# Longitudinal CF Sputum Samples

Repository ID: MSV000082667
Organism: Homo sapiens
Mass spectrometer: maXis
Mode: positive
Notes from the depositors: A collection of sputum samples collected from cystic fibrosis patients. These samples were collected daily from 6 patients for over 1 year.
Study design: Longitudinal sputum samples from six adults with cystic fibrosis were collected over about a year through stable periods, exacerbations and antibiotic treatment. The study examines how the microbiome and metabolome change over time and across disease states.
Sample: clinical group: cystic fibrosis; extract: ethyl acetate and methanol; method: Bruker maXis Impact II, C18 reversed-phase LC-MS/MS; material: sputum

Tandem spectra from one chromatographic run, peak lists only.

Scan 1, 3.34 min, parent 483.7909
483.7875 = 10%, 458.3013 = 8%, 457.2955 = 29%, 456.2950 = 100%
440.2735 = 12%, 439.2646 = 20%, 282.1805 = 8%, 271.1756 = 24%
254.1501 = 11%, 230.1494 = 8%, 175.1164 = 33%, 169.0959 = 21%
157.1346 = 11%, 141.1009 = 18%, 136.0724 = 14%, 129.0987 = 88%
110.0671 = 15%, 87.0949 = 8%, 86.0914 = 44%, 84.0770 = 31%
84.0395 = 11%, 70.0613 = 10%

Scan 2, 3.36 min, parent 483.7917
483.7917 = 15%, 457.2948 = 34%, 456.2938 = 100%, 439.2639 = 14%
271.1800 = 12%, 254.1486 = 14%, 230.1475 = 8%, 215.1379 = 11%
175.1179 = 17%, 169.0968 = 41%, 169.0591 = 10%, 143.1170 = 10%
141.1005 = 21%, 129.0994 = 87%, 120.0793 = 8%, 116.0664 = 9%
111.0883 = 9%, 110.0673 = 30%, 86.0923 = 67%, 84.0756 = 20%
74.0536 = 8%, 70.0604 = 17%

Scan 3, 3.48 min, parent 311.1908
306.1560 = 3%, 236.1204 = 8%, 235.1189 = 59%, 227.1125 = 3%
219.0861 = 4%, 209.1017 = 20%, 208.1264 = 3%, 207.1236 = 22%
181.1069 = 22%, 166.0602 = 29%, 162.1009 = 16%, 157.1313 = 24%
138.0636 = 4%, 136.0844 = 4%, 132.1005 = 3%, 111.0694 = 9%
110.0681 = 100%, 95.0578 = 3%, 87.0964 = 3%, 86.0922 = 61%
83.0553 = 3%, 70.0597 = 11%

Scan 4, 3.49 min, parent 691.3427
506.2290 = 19%, 436.1924 = 19%, 435.1918 = 100%, 417.1689 = 9%
399.1727 = 11%, 338.1373 = 15%, 286.1405 = 16%, 269.1315 = 10%
268.1283 = 38%, 251.1054 = 38%, 233.0945 = 14%, 190.0501 = 10%
189.0852 = 9%, 187.1443 = 22%, 185.1280 = 33%, 185.0914 = 31%
167.0798 = 11%, 157.1331 = 26%, 157.0953 = 10%, 150.0573 = 10%
129.1001 = 11%, 70.0579 = 9%

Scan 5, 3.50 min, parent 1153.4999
1153.4987 = 100%, 1135.4927 = 9%, 989.4235 = 11%, 988.4221 = 25%
970.4151 = 8%, 942.3491 = 10%, 941.3483 = 23%, 861.3671 = 8%
860.3641 = 30%, 854.3150 = 10%, 842.3532 = 15%, 776.2714 = 11%
739.2916 = 18%, 731.3190 = 13%, 713.3142 = 9%, 648.2100 = 16%
644.2867 = 23%, 630.2008 = 10%, 574.2085 = 9%, 432.1359 = 25%
294.1468 = 20%, 213.1590 = 8%

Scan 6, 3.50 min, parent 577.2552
432.1359 = 27%, 317.1101 = 17%, 299.0995 = 19%, 277.1193 = 38%
276.1338 = 35%, 260.0903 = 17%, 230.0782 = 16%, 217.0820 = 15%
213.1609 = 29%, 203.1018 = 20%, 203.0656 = 26%, 201.1216 = 16%
185.1633 = 74%, 175.0696 = 15%, 166.0840 = 47%, 129.1005 = 24%
120.0778 = 100%, 102.0517 = 35%, 101.0672 = 27%, 86.0916 = 63%
84.0401 = 29%, 72.0754 = 15%

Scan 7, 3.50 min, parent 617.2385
602.2106 = 15%, 540.0056 = 15%, 457.1743 = 13%, 442.1623 = 13%
428.1389 = 13%, 286.1018 = 18%, 277.1155 = 16%, 276.1343 = 25%
258.1108 = 13%, 242.0752 = 12%, 213.1595 = 44%, 203.0635 = 12%
199.0698 = 12%, 185.1634 = 100%, 166.0844 = 42%, 129.0994 = 20%
120.0775 = 54%, 101.0666 = 15%, 86.0916 = 73%, 84.0755 = 14%
84.0402 = 25%, 72.0750 = 17%

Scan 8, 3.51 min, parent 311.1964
293.1676 = 5%, 292.1651 = 9%, 256.1632 = 7%, 235.1200 = 8%
210.1536 = 6%, 209.1015 = 6%, 207.1236 = 7%, 200.1722 = 6%
166.0598 = 6%, 162.1008 = 7%, 147.0424 = 7%, 137.0761 = 7%
136.0726 = 38%, 130.1035 = 9%, 129.0988 = 100%, 128.0666 = 5%
123.0729 = 9%, 110.0677 = 26%, 86.0915 = 13%, 85.0813 = 5%
84.0759 = 22%, 72.0748 = 12%

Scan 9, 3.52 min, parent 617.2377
540.0089 = 22%, 371.2324 = 15%, 277.1186 = 26%, 240.1373 = 28%
216.0973 = 23%, 213.1550 = 18%, 202.0768 = 16%, 201.1233 = 25%
197.1269 = 19%, 185.1632 = 65%, 173.1268 = 18%, 171.1096 = 55%
166.0851 = 44%, 143.1149 = 20%, 136.0700 = 15%, 129.0984 = 42%
120.0770 = 100%, 102.0518 = 17%, 86.0922 = 87%, 84.0756 = 16%
84.0401 = 22%, 72.0771 = 30%

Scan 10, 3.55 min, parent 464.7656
454.2411 = 18%, 386.2235 = 14%, 385.2216 = 42%, 369.1519 = 14%
368.1951 = 22%, 313.2350 = 20%, 270.1953 = 12%, 253.1655 = 37%
189.1220 = 23%, 187.1426 = 15%, 166.0848 = 12%, 143.1147 = 50%
136.0739 = 12%, 132.0986 = 42%, 129.1012 = 13%, 120.0755 = 17%
115.0833 = 12%, 101.0660 = 14%, 86.0922 = 100%, 84.0773 = 19%
84.0398 = 51%, 70.0603 = 17%

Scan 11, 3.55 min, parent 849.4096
849.4096 = 100%, 831.4075 = 5%, 808.0052 = 7%, 718.3159 = 8%
662.3013 = 6%, 661.2929 = 11%, 639.3107 = 11%, 560.2476 = 18%
503.2554 = 12%, 502.2520 = 57%, 484.2421 = 11%, 445.2182 = 5%
371.1556 = 8%, 349.1718 = 11%, 348.1680 = 81%, 321.1721 = 6%
320.1718 = 19%, 314.1367 = 12%, 290.1718 = 10%, 235.1185 = 7%
213.0862 = 14%, 110.0678 = 37%

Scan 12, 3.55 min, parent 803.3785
803.3787 = 34%, 686.3000 = 38%, 668.2852 = 62%, 573.2161 = 39%
555.2040 = 52%, 537.1935 = 40%, 486.1822 = 32%, 472.2769 = 30%
424.2219 = 53%, 415.2554 = 100%, 389.1324 = 29%, 371.1206 = 38%
332.1118 = 30%, 329.1461 = 30%, 327.2018 = 39%, 311.1350 = 81%
298.1777 = 34%, 245.0754 = 36%, 242.1133 = 56%, 231.1701 = 30%
217.0799 = 40%, 157.0950 = 30%

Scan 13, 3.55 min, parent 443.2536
243.1311 = 8%, 230.1599 = 14%, 229.1549 = 100%, 229.1214 = 9%
216.1423 = 12%, 215.1373 = 76%, 215.0951 = 8%, 201.1188 = 7%
187.1419 = 17%, 187.1053 = 37%, 183.1099 = 11%, 155.1144 = 9%
143.1184 = 9%, 142.0828 = 13%, 136.0727 = 14%, 129.1003 = 30%
127.0845 = 7%, 120.0769 = 14%, 110.0677 = 15%, 86.0913 = 45%
84.0773 = 10%, 70.0606 = 38%

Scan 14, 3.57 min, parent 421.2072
267.1164 = 13%, 243.1391 = 12%, 225.1038 = 13%, 222.0932 = 11%
215.1371 = 17%, 187.1438 = 49%, 186.1215 = 28%, 172.0680 = 8%
166.0843 = 22%, 141.1016 = 17%, 136.0725 = 73%, 129.0996 = 100%
124.0845 = 13%, 121.0811 = 12%, 120.0770 = 54%, 119.0471 = 8%
114.0502 = 13%, 110.0671 = 18%, 103.0519 = 8%, 86.0915 = 26%
84.0761 = 34%, 70.0595 = 35%

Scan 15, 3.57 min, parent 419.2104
300.1692 = 10%, 284.1242 = 20%, 241.1626 = 10%, 225.1059 = 15%
215.1357 = 16%, 199.1797 = 14%, 187.1440 = 44%, 186.1225 = 34%
173.1257 = 10%, 172.0687 = 11%, 166.0840 = 23%, 155.0792 = 18%
141.1005 = 10%, 136.0731 = 68%, 130.1004 = 12%, 129.0995 = 100%
124.0841 = 11%, 120.0773 = 43%, 104.0512 = 11%, 86.0915 = 33%
84.0754 = 25%, 70.0602 = 26%

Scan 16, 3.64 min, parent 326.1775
322.1876 = 30%, 305.1614 = 44%, 289.2047 = 10%, 288.2049 = 85%
263.1413 = 13%, 262.1573 = 15%, 253.1680 = 34%, 229.1201 = 14%
202.1280 = 11%, 201.1219 = 100%, 175.1183 = 25%, 171.0738 = 28%
158.0900 = 15%, 156.1022 = 12%, 129.0610 = 14%, 120.0781 = 16%
115.0818 = 23%, 112.0835 = 29%, 86.0915 = 31%, 84.0399 = 15%
74.0550 = 34%, 70.0598 = 18%

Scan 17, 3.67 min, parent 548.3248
396.2235 = 13%, 358.2072 = 16%, 341.1867 = 12%, 326.1883 = 13%
325.1882 = 38%, 313.1901 = 15%, 302.1350 = 26%, 297.1963 = 12%
245.1740 = 11%, 244.1656 = 85%, 231.0979 = 28%, 227.1729 = 20%
226.1556 = 12%, 215.1376 = 17%, 213.0882 = 12%, 211.1456 = 24%
203.1029 = 18%, 199.1799 = 78%, 183.1477 = 26%, 147.1097 = 16%
129.1004 = 15%, 86.0917 = 100%

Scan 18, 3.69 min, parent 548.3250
396.2275 = 8%, 358.2098 = 25%, 341.1870 = 11%, 325.1864 = 41%
313.1880 = 10%, 302.1369 = 11%, 244.1660 = 42%, 231.0975 = 29%
227.1739 = 15%, 226.1523 = 9%, 215.1391 = 9%, 211.1433 = 21%
203.1021 = 30%, 200.1840 = 9%, 199.1790 = 54%, 183.1465 = 22%
147.1097 = 16%, 136.0742 = 34%, 129.0986 = 10%, 87.0964 = 10%
86.0921 = 100%, 70.0597 = 17%

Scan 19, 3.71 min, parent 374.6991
245.0827 = 8%, 229.1550 = 81%, 217.0809 = 31%, 186.0881 = 9%
181.0602 = 17%, 158.0622 = 8%, 157.0589 = 8%, 154.0495 = 10%
139.0504 = 9%, 136.0373 = 8%, 132.0986 = 8%, 130.0611 = 8%
129.0998 = 100%, 121.0842 = 8%, 120.0793 = 43%, 102.0505 = 39%
88.0342 = 24%, 86.0921 = 25%, 85.0244 = 9%, 84.0764 = 38%
84.0403 = 24%, 70.0591 = 26%

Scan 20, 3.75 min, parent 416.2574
383.2773 = 56%, 356.2783 = 12%, 355.2816 = 100%, 300.1598 = 13%
284.1238 = 25%, 270.1917 = 31%, 269.2089 = 18%, 251.1005 = 12%
242.1979 = 32%, 225.1708 = 25%, 187.0727 = 18%, 183.1493 = 16%
173.1285 = 13%, 157.1057 = 32%, 156.0751 = 73%, 155.0786 = 23%
129.0988 = 41%, 112.0833 = 15%, 110.0683 = 57%, 86.0920 = 72%
84.0758 = 26%, 70.0588 = 29%

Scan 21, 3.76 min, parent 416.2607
384.2822 = 17%, 383.2768 = 66%, 355.2841 = 89%, 300.1560 = 18%
284.1714 = 17%, 284.1241 = 43%, 270.1917 = 55%, 269.2079 = 23%
253.1675 = 17%, 242.1977 = 53%, 225.1694 = 40%, 200.1382 = 22%
157.1064 = 30%, 156.0751 = 100%, 155.0784 = 39%, 136.0711 = 17%
129.1002 = 64%, 112.0835 = 40%, 110.0679 = 75%, 86.0920 = 92%
84.0749 = 19%, 70.0598 = 60%

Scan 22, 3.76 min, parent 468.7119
285.0856 = 9%, 260.1963 = 18%, 258.1467 = 8%, 240.1358 = 27%
231.0629 = 13%, 190.0676 = 16%, 185.0560 = 11%, 171.0749 = 13%
171.0578 = 9%, 170.0586 = 68%, 160.0930 = 15%, 159.0896 = 100%
143.0688 = 8%, 132.0778 = 25%, 130.1039 = 10%, 130.0624 = 25%
129.0997 = 62%, 120.0772 = 10%, 104.0491 = 27%, 102.0500 = 12%
86.0920 = 11%, 84.0771 = 20%

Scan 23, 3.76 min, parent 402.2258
384.2022 = 10%, 373.2414 = 10%, 350.1648 = 7%, 254.1605 = 51%
237.1352 = 26%, 209.1399 = 10%, 203.0997 = 18%, 195.1128 = 18%
186.1047 = 8%, 185.1027 = 39%, 173.1267 = 100%, 165.0508 = 7%
136.0732 = 7%, 129.1001 = 10%, 128.1061 = 8%, 120.0784 = 20%
115.0816 = 9%, 113.0675 = 10%, 112.0847 = 7%, 110.0649 = 8%
86.0919 = 53%, 70.0624 = 8%

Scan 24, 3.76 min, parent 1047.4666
1047.4644 = 100%, 934.3708 = 5%, 916.3714 = 11%, 788.3320 = 7%
787.3269 = 12%, 716.2968 = 13%, 676.3079 = 13%, 675.3047 = 20%
640.2964 = 5%, 585.2579 = 9%, 544.2372 = 5%, 499.1798 = 5%
470.2280 = 6%, 415.1628 = 14%, 387.1657 = 5%, 373.1735 = 9%
344.1339 = 17%, 341.1884 = 5%, 244.1277 = 9%, 213.0921 = 11%
138.0496 = 5%, 129.1000 = 19%

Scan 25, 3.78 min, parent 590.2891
439.2292 = 24%, 421.2226 = 19%, 350.1342 = 7%, 348.1662 = 7%
340.1621 = 43%, 322.1527 = 37%, 296.1331 = 8%, 293.1143 = 9%
265.1154 = 9%, 240.1179 = 9%, 239.1097 = 62%, 195.0869 = 9%
193.0964 = 17%, 183.1467 = 8%, 182.0798 = 44%, 166.0601 = 8%
165.0537 = 20%, 136.0728 = 100%, 110.0670 = 12%, 102.0514 = 11%
86.0923 = 9%, 70.0601 = 7%

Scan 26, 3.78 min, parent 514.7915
460.2541 = 21%, 443.2277 = 12%, 428.2476 = 9%, 343.1648 = 10%
253.1649 = 18%, 244.0935 = 27%, 243.1347 = 24%, 216.1381 = 10%
215.1392 = 68%, 214.1195 = 26%, 201.1246 = 20%, 186.1222 = 38%
169.0993 = 9%, 120.0774 = 13%, 118.0838 = 12%, 110.0695 = 11%
102.0498 = 25%, 87.0942 = 17%, 86.0915 = 100%, 84.0393 = 9%
72.0756 = 11%, 70.0586 = 9%

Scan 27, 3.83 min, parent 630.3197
584.2725 = 6%, 566.2646 = 5%, 288.0821 = 8%, 265.1171 = 12%
258.1464 = 6%, 245.0788 = 6%, 240.1350 = 9%, 226.1199 = 11%
217.0807 = 5%, 187.1057 = 6%, 137.0752 = 18%, 136.0732 = 100%
129.0997 = 25%, 120.0776 = 6%, 119.0459 = 6%, 102.0503 = 6%
101.0650 = 5%, 91.0495 = 8%, 86.0935 = 16%, 84.0767 = 9%
72.0755 = 8%, 70.0595 = 13%

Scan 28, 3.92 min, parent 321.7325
257.1407 = 3%, 246.9836 = 4%, 246.1833 = 21%, 228.1791 = 4%
227.1719 = 8%, 225.0962 = 15%, 200.1825 = 4%, 199.1805 = 22%
185.1654 = 15%, 171.1106 = 7%, 152.0792 = 3%, 147.1093 = 28%
144.1161 = 6%, 143.1160 = 58%, 130.0833 = 26%, 129.0996 = 9%
110.0690 = 5%, 95.0474 = 3%, 87.0959 = 8%, 86.0919 = 100%
84.0772 = 12%, 72.0762 = 6%

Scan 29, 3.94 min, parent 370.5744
356.2846 = 18%, 355.2827 = 97%, 284.1247 = 66%, 270.1928 = 73%
269.2090 = 15%, 253.1662 = 17%, 242.1977 = 54%, 225.1713 = 55%
218.1477 = 24%, 187.0699 = 17%, 186.1215 = 15%, 183.1471 = 25%
157.1071 = 56%, 155.0794 = 69%, 147.1107 = 29%, 130.0836 = 31%
129.0995 = 39%, 127.0835 = 29%, 112.0835 = 30%, 86.0919 = 100%
84.0761 = 21%, 70.0607 = 48%

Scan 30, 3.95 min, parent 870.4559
870.4527 = 14%, 739.3621 = 13%, 641.2985 = 9%, 640.2943 = 23%
629.3314 = 38%, 628.3314 = 93%, 622.2884 = 8%, 612.3042 = 8%
498.2352 = 16%, 497.2358 = 47%, 480.2060 = 9%, 469.2410 = 19%
415.1903 = 8%, 399.1720 = 24%, 398.1668 = 100%, 370.1693 = 16%
301.1133 = 9%, 288.1400 = 8%, 287.1349 = 33%, 285.1553 = 11%
270.1096 = 26%, 213.0870 = 17%

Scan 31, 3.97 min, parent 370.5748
356.2884 = 21%, 355.2832 = 100%, 284.1238 = 70%, 270.1930 = 61%
256.1288 = 16%, 253.1660 = 13%, 242.1975 = 67%, 225.1708 = 47%
218.1496 = 21%, 187.0711 = 15%, 183.1494 = 20%, 157.1060 = 59%
155.0796 = 70%, 147.1098 = 23%, 130.0837 = 17%, 129.0996 = 35%
127.0836 = 20%, 112.0844 = 28%, 102.0517 = 12%, 86.0920 = 88%
84.0765 = 29%, 70.0602 = 52%

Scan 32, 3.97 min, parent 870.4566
739.3612 = 14%, 640.2960 = 13%, 629.3335 = 34%, 628.3327 = 77%
611.3091 = 18%, 511.2581 = 12%, 498.2297 = 13%, 497.2365 = 62%
469.2445 = 22%, 399.1774 = 26%, 398.1667 = 100%, 381.1427 = 11%
380.1594 = 17%, 370.1719 = 27%, 301.1129 = 10%, 288.1391 = 12%
287.1356 = 42%, 270.1061 = 18%, 215.1382 = 16%, 213.0840 = 15%
186.0860 = 15%, 70.0599 = 11%

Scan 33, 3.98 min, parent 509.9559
498.1934 = 11%, 488.2220 = 10%, 487.2176 = 12%, 386.1783 = 54%
369.1543 = 24%, 314.1939 = 14%, 271.1546 = 10%, 243.1409 = 13%
235.1098 = 10%, 226.1231 = 34%, 215.1391 = 10%, 209.0929 = 11%
199.1792 = 11%, 186.1227 = 27%, 136.0727 = 10%, 129.0991 = 100%
120.0804 = 15%, 118.0808 = 12%, 102.0518 = 24%, 86.0919 = 44%
84.0765 = 52%, 70.0597 = 9%

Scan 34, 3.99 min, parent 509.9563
487.2244 = 17%, 387.1816 = 13%, 386.1799 = 40%, 369.1480 = 13%
356.2320 = 10%, 314.1975 = 10%, 303.2065 = 14%, 246.1799 = 11%
235.1101 = 12%, 230.0764 = 9%, 226.1195 = 20%, 209.0939 = 13%
201.1201 = 9%, 186.1226 = 27%, 129.0994 = 100%, 120.0772 = 15%
112.0796 = 8%, 102.0504 = 18%, 86.0915 = 25%, 84.0760 = 47%
84.0400 = 14%, 72.0745 = 9%

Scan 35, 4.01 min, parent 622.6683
573.7947 = 24%, 558.0085 = 22%, 540.0059 = 59%, 477.9923 = 34%
475.9985 = 29%, 395.1932 = 25%, 346.1272 = 41%, 329.1170 = 25%
328.1178 = 100%, 310.1056 = 66%, 300.1201 = 26%, 259.0916 = 81%
241.0835 = 50%, 231.0984 = 59%, 223.0735 = 27%, 213.0857 = 30%
201.1236 = 40%, 173.1258 = 88%, 166.0869 = 43%, 120.0765 = 41%
102.0515 = 46%, 86.0913 = 71%

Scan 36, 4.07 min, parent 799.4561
614.3607 = 12%, 613.3586 = 22%, 512.3102 = 19%, 486.2965 = 9%
413.2424 = 8%, 401.1993 = 8%, 400.2243 = 8%, 399.2265 = 59%
383.2309 = 13%, 371.2331 = 15%, 356.1859 = 8%, 301.1551 = 20%
300.1556 = 100%, 288.1566 = 15%, 288.1202 = 13%, 272.1626 = 26%
215.1388 = 11%, 213.1593 = 9%, 201.1230 = 9%, 187.1058 = 55%
187.0701 = 21%, 86.0925 = 30%

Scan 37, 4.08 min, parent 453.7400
452.2312 = 21%, 451.2313 = 100%, 417.2478 = 43%, 304.1629 = 42%
288.2028 = 27%, 281.1117 = 20%, 277.1198 = 27%, 271.1770 = 46%
269.1252 = 21%, 251.1146 = 18%, 249.1248 = 34%, 230.0769 = 44%
202.0803 = 53%, 201.1220 = 35%, 185.0558 = 29%, 184.0697 = 33%
175.1171 = 28%, 157.0591 = 17%, 143.0434 = 25%, 120.0774 = 98%
87.0504 = 31%, 86.0920 = 54%

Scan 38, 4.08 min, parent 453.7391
452.2355 = 16%, 451.2306 = 70%, 417.2462 = 39%, 304.1626 = 35%
288.2029 = 23%, 277.1189 = 16%, 271.1768 = 33%, 269.1249 = 20%
251.1143 = 17%, 249.1228 = 30%, 230.0760 = 39%, 202.0816 = 38%
201.1228 = 24%, 185.0549 = 23%, 184.0711 = 26%, 175.1175 = 25%
167.0434 = 16%, 143.0433 = 24%, 120.0777 = 100%, 88.0346 = 18%
87.0504 = 25%, 86.0921 = 61%

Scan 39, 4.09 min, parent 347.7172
344.1692 = 25%, 316.1771 = 6%, 303.1612 = 5%, 302.1610 = 17%
268.1788 = 6%, 252.1540 = 15%, 251.1503 = 79%, 234.1240 = 5%
233.1385 = 10%, 224.1624 = 8%, 223.1555 = 82%, 179.1340 = 7%
178.1329 = 36%, 176.1058 = 5%, 166.0569 = 4%, 138.0634 = 13%
132.0981 = 21%, 120.0776 = 6%, 111.0694 = 6%, 110.0675 = 100%
86.0919 = 50%, 84.0417 = 5%

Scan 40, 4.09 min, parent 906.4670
906.4674 = 100%, 889.4378 = 8%, 794.3841 = 8%, 793.3864 = 16%
678.4078 = 7%, 677.3996 = 13%, 555.2359 = 7%, 451.2355 = 5%
416.1916 = 10%, 343.1674 = 7%, 295.1603 = 4%, 288.2008 = 7%
231.0796 = 4%, 230.0750 = 16%, 202.0836 = 5%, 159.0878 = 5%
157.0941 = 4%, 86.0905 = 7%, 70.0594 = 4%

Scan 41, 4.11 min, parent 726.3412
544.2058 = 22%, 516.2126 = 7%, 470.2300 = 7%, 416.1708 = 9%
415.1693 = 8%, 399.1819 = 7%, 344.1272 = 14%, 316.1162 = 18%
294.1796 = 19%, 244.1275 = 20%, 243.1357 = 11%, 240.1346 = 25%
226.1193 = 25%, 213.0856 = 23%, 209.0917 = 12%, 187.0675 = 15%
136.0722 = 11%, 130.1035 = 13%, 129.0998 = 100%, 102.0499 = 13%
86.0918 = 20%, 84.0783 = 20%

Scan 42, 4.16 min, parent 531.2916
527.2845 = 7%, 459.2286 = 18%, 442.2007 = 9%, 331.1747 = 10%
321.1901 = 6%, 314.1502 = 11%, 303.1718 = 7%, 273.1665 = 6%
245.1234 = 8%, 230.1273 = 6%, 216.1434 = 10%, 215.1390 = 100%
201.1236 = 12%, 175.0721 = 6%, 169.1259 = 8%, 159.0849 = 11%
129.0998 = 12%, 121.0830 = 8%, 120.0774 = 47%, 86.0920 = 22%
84.0409 = 14%, 70.0601 = 14%

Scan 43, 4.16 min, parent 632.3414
357.1947 = 5%, 333.1795 = 5%, 315.1645 = 13%, 312.1737 = 5%
300.1703 = 16%, 283.1466 = 5%, 273.1764 = 17%, 272.1756 = 100%
255.1483 = 21%, 227.1542 = 9%, 219.1320 = 10%, 201.1225 = 7%
200.1410 = 9%, 187.0831 = 10%, 160.0920 = 6%, 159.0895 = 26%
144.0771 = 7%, 143.1143 = 5%, 141.1009 = 7%, 136.0733 = 7%
130.0629 = 12%, 86.0913 = 11%

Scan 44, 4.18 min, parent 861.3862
861.3850 = 100%, 857.3814 = 5%, 857.1331 = 4%, 856.8787 = 4%
856.6189 = 3%, 854.6373 = 6%, 854.3831 = 5%, 854.1403 = 7%
850.6242 = 3%, 850.3854 = 4%, 850.1369 = 4%, 170.0565 = 3%
159.0902 = 25%, 141.1004 = 5%, 136.0734 = 20%, 132.0775 = 4%
130.0619 = 10%, 120.0773 = 20%, 115.0833 = 3%, 112.0833 = 7%
86.0918 = 16%, 70.0600 = 9%

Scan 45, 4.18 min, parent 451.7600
401.2331 = 15%, 384.2053 = 12%, 373.2365 = 16%, 332.1698 = 6%
302.1723 = 15%, 259.1573 = 10%, 255.1660 = 7%, 254.1612 = 44%
237.1352 = 27%, 212.1385 = 6%, 205.1180 = 6%, 201.1207 = 6%
195.1108 = 11%, 194.1282 = 6%, 185.1004 = 21%, 174.1292 = 8%
173.1273 = 100%, 128.1046 = 7%, 120.0777 = 8%, 113.0684 = 7%
86.0921 = 28%, 70.0602 = 17%

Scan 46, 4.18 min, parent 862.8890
861.3863 = 100%, 861.1359 = 89%, 860.8849 = 50%, 857.3780 = 3%
857.1309 = 4%, 856.8813 = 4%, 856.6353 = 4%, 854.6399 = 4%
854.3853 = 6%, 854.1353 = 5%, 850.8836 = 4%, 850.6335 = 4%
850.3812 = 4%, 850.1366 = 4%, 159.0898 = 19%, 141.1007 = 5%
136.0730 = 15%, 130.0617 = 6%, 120.0777 = 11%, 112.0840 = 4%
86.0922 = 10%, 70.0601 = 8%

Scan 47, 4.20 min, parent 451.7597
401.2301 = 13%, 384.2036 = 8%, 373.2379 = 13%, 356.2109 = 5%
332.1727 = 6%, 302.1711 = 15%, 259.1560 = 9%, 255.1647 = 9%
254.1613 = 57%, 237.1347 = 27%, 212.1375 = 7%, 201.1202 = 10%
195.1103 = 12%, 185.1007 = 21%, 174.1286 = 9%, 173.1270 = 100%
128.1036 = 8%, 120.0772 = 7%, 113.0685 = 9%, 86.0919 = 38%
72.0756 = 6%, 70.0599 = 19%

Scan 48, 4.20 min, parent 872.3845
872.3813 = 100%, 865.1263 = 9%, 861.3768 = 14%, 844.1273 = 11%
843.3721 = 11%, 555.2467 = 8%, 292.1380 = 8%, 225.1656 = 8%
170.0567 = 10%, 160.0933 = 9%, 159.0900 = 50%, 141.1003 = 11%
136.0734 = 62%, 130.0603 = 15%, 120.0770 = 49%, 115.0847 = 17%
112.0830 = 17%, 102.0494 = 8%, 101.0655 = 7%, 86.0919 = 28%
84.0393 = 12%, 70.0597 = 36%

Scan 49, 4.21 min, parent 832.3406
785.2976 = 4%, 698.2742 = 8%, 656.2559 = 4%, 583.2414 = 6%
541.2245 = 10%, 454.1938 = 5%, 442.1525 = 5%, 426.1980 = 6%
410.1693 = 6%, 388.0996 = 7%, 340.1553 = 7%, 312.1552 = 5%
310.1048 = 4%, 301.1531 = 4%, 244.0917 = 6%, 230.1588 = 16%
229.1544 = 100%, 227.1146 = 4%, 226.0830 = 5%, 136.0753 = 5%
86.0925 = 4%, 70.0607 = 12%

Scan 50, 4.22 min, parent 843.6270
843.6249 = 100%, 839.3737 = 5%, 839.1237 = 6%, 838.8816 = 5%
836.8785 = 5%, 836.6323 = 5%, 836.3766 = 6%, 832.6218 = 8%
832.3766 = 9%, 191.1157 = 6%, 159.0896 = 39%, 141.0999 = 7%
136.0732 = 30%, 132.0776 = 5%, 130.0627 = 13%, 120.0777 = 28%
115.0834 = 6%, 112.0831 = 9%, 101.0674 = 4%, 95.0559 = 5%
86.0917 = 28%, 70.0603 = 15%

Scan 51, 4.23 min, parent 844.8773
844.8757 = 7%, 843.3755 = 100%, 843.1243 = 59%, 839.3738 = 6%
839.1217 = 5%, 838.8757 = 4%, 837.1264 = 4%, 836.8817 = 5%
836.6279 = 6%, 836.3729 = 5%, 832.8718 = 7%, 832.6203 = 5%
832.3757 = 6%, 832.1262 = 4%, 159.0903 = 21%, 141.1000 = 8%
136.0727 = 16%, 130.0629 = 10%, 120.0775 = 16%, 112.0839 = 7%
86.0917 = 18%, 70.0602 = 10%

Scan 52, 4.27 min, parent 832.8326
699.2383 = 3%, 656.2556 = 6%, 584.2246 = 5%, 541.2274 = 9%
523.2200 = 5%, 513.2344 = 4%, 455.1793 = 12%, 442.1632 = 9%
425.1287 = 3%, 412.1791 = 4%, 409.1739 = 7%, 360.1060 = 5%
342.0945 = 5%, 340.1531 = 6%, 312.1553 = 5%, 301.1501 = 4%
245.0776 = 8%, 230.1568 = 9%, 229.1545 = 100%, 181.0593 = 3%
86.0919 = 6%, 70.0602 = 15%

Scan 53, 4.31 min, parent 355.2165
348.2029 = 8%, 344.1756 = 17%, 302.1578 = 7%, 257.1434 = 7%
252.1524 = 17%, 251.1511 = 100%, 224.1575 = 16%, 223.1547 = 81%
206.1346 = 8%, 197.1283 = 7%, 179.1365 = 10%, 178.1319 = 41%
138.0648 = 7%, 132.0991 = 15%, 116.0661 = 12%, 110.0684 = 85%
95.0568 = 8%, 86.0920 = 69%, 84.0397 = 6%

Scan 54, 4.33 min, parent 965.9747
862.4058 = 19%, 728.3618 = 13%, 714.3788 = 9%, 565.3041 = 7%
504.2437 = 12%, 446.2095 = 6%, 389.1830 = 11%, 356.1656 = 6%
355.1626 = 21%, 342.1867 = 14%, 341.1813 = 69%, 324.1562 = 18%
233.1308 = 8%, 227.1238 = 19%, 227.1019 = 11%, 226.1184 = 100%
198.1244 = 14%, 183.1465 = 6%, 136.0718 = 7%, 116.0663 = 8%
115.0856 = 6%, 70.0608 = 8%

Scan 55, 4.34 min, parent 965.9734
863.4142 = 8%, 862.4040 = 13%, 609.2792 = 8%, 565.2999 = 13%
537.3027 = 7%, 504.2477 = 8%, 446.2068 = 10%, 389.1801 = 15%
374.2081 = 10%, 356.1639 = 7%, 355.1611 = 29%, 342.1876 = 14%
341.1830 = 66%, 324.1550 = 13%, 244.1289 = 12%, 233.1292 = 7%
227.1060 = 20%, 226.1180 = 100%, 211.1433 = 13%, 198.1219 = 25%
136.0720 = 23%, 70.0594 = 21%

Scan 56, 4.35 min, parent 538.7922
442.2057 = 9%, 424.2011 = 7%, 385.1747 = 6%, 374.2116 = 6%
362.2065 = 7%, 331.1731 = 7%, 315.1444 = 5%, 314.1442 = 8%
296.1425 = 6%, 216.1446 = 11%, 215.1390 = 100%, 169.1315 = 5%
157.0610 = 6%, 136.0719 = 17%, 120.0780 = 41%, 116.0681 = 10%
115.0835 = 5%, 86.0861 = 9%, 84.0405 = 10%, 70.0594 = 17%

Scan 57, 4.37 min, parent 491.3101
479.3361 = 14%, 469.3722 = 22%, 468.3670 = 70%, 451.3403 = 14%
383.2786 = 36%, 366.2515 = 31%, 355.2836 = 34%, 284.1245 = 36%
270.1926 = 16%, 256.1289 = 17%, 253.1655 = 24%, 225.1703 = 59%
215.1391 = 16%, 203.1387 = 22%, 183.1470 = 16%, 157.1065 = 17%
155.0791 = 27%, 112.0841 = 14%, 102.0510 = 31%, 86.0920 = 100%
84.0398 = 15%, 70.0599 = 19%

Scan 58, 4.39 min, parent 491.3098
479.3381 = 16%, 469.3690 = 21%, 468.3658 = 66%, 451.3412 = 16%
383.2763 = 39%, 382.2946 = 13%, 366.2530 = 35%, 355.2842 = 46%
284.1250 = 37%, 270.1946 = 20%, 256.1293 = 19%, 253.1651 = 22%
225.1712 = 56%, 211.1448 = 15%, 203.1382 = 19%, 157.1067 = 15%
155.0799 = 27%, 112.0834 = 18%, 102.0506 = 34%, 86.0920 = 100%
84.0404 = 18%, 70.0605 = 26%

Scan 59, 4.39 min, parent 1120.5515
1120.5583 = 30%, 990.4568 = 7%, 989.4590 = 16%, 891.3947 = 9%
890.3881 = 13%, 741.4135 = 18%, 630.3391 = 7%, 629.3337 = 37%
628.3306 = 100%, 611.3101 = 11%, 610.3194 = 9%, 498.2366 = 12%
497.2373 = 30%, 493.2289 = 9%, 469.2430 = 8%, 399.1743 = 8%
398.1692 = 41%, 381.1530 = 7%, 380.1470 = 33%, 287.1346 = 9%
251.1027 = 17%, 223.1068 = 6%

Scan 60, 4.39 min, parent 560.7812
399.1735 = 7%, 398.1696 = 33%, 381.1508 = 7%, 380.1501 = 31%
370.1720 = 14%, 287.1344 = 25%, 270.1071 = 13%, 269.1270 = 7%
252.1059 = 7%, 251.1027 = 41%, 224.1085 = 6%, 223.1073 = 100%
213.0854 = 18%, 186.0871 = 7%, 185.0908 = 8%, 178.0878 = 7%
136.0720 = 16%, 132.0987 = 9%, 86.0918 = 26%, 84.0401 = 9%
72.0751 = 9%, 70.0600 = 9%

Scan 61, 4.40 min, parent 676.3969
544.3032 = 9%, 516.3046 = 7%, 432.2155 = 12%, 431.2160 = 47%
413.2050 = 10%, 403.2175 = 12%, 344.1849 = 9%, 319.1363 = 13%
318.1306 = 81%, 301.1214 = 14%, 300.1186 = 100%, 245.1860 = 14%
243.1350 = 14%, 231.0985 = 9%, 227.1752 = 13%, 215.1395 = 12%
199.1804 = 11%, 189.0857 = 19%, 171.0746 = 46%, 161.0897 = 16%
102.0506 = 20%, 86.0917 = 13%

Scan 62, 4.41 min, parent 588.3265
574.3455 = 5%, 573.3348 = 16%, 460.2521 = 11%, 443.2256 = 9%
368.1931 = 5%, 344.1790 = 8%, 343.1608 = 9%, 261.1611 = 11%
244.0922 = 25%, 243.1364 = 6%, 234.1695 = 11%, 233.1649 = 52%
231.0977 = 30%, 226.0815 = 8%, 215.1381 = 7%, 214.1183 = 7%
203.1010 = 13%, 186.1232 = 9%, 121.0823 = 13%, 120.0777 = 100%
102.0506 = 7%, 86.0918 = 33%

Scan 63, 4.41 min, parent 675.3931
544.2980 = 8%, 432.2172 = 15%, 431.2155 = 44%, 414.2050 = 9%
413.2003 = 10%, 319.1339 = 21%, 318.1295 = 80%, 301.1224 = 19%
300.1188 = 100%, 245.1808 = 14%, 243.1358 = 22%, 227.1752 = 15%
215.1346 = 8%, 189.0856 = 20%, 171.0746 = 36%, 161.0897 = 15%
159.0881 = 10%, 136.0730 = 13%, 130.0608 = 11%, 120.0767 = 11%
102.0514 = 24%, 86.0909 = 21%
